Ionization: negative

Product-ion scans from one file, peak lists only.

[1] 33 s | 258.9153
242.938 100
243.939 11
244.935 14
258.915 19

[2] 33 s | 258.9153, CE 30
72.937 8
96.862 8
118.963 9
146.958 88
174.953 100

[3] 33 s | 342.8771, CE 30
146.958 35
174.953 100

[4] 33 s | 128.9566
128.957 100

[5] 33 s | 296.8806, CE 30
72.553 21
96.857 30
128.956 100

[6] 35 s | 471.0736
471.074 100

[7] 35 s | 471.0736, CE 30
71.011 12
96.857 16
96.864 15
128.956 100
302.846 15
341.106 81

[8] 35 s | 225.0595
225.060 100

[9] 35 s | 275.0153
275.015 100

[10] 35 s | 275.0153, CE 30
191.053 100

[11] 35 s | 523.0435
341.107 28
387.113 100
388.115 12

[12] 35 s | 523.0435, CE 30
72.582 30
96.862 43
96.967 100

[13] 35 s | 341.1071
341.107 100

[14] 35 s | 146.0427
146.043 100

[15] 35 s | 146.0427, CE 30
96.860 8
102.053 100
128.032 48
146.043 16

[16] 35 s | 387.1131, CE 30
179.054 37
341.108 100

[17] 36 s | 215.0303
215.030 100

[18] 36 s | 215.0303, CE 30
72.328 54
96.862 100

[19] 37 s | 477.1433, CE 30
135.027 100
341.107 14

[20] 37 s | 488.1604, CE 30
96.859 21
102.053 18
128.032 24
146.043 100

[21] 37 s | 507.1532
165.038 13
191.054 100
192.056 7
195.048 11
377.084 15

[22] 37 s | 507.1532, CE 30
96.861 16
165.037 100

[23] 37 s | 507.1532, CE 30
96.861 71
165.038 100

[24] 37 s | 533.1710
165.038 13
191.054 100
192.056 7
195.048 11
377.084 15
439.084 37
533.171 52

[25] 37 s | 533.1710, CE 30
72.419 5
96.860 8
191.053 100

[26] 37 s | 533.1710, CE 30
96.859 5
191.053 100

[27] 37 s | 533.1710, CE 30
72.750 8
96.859 15
191.054 100

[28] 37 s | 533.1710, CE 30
191.053 100

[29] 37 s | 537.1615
165.038 13
191.054 100
192.056 7
195.048 11
377.084 15
383.118 4
387.113 38
533.171 52
534.172 8

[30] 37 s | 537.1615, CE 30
96.967 41
195.048 100
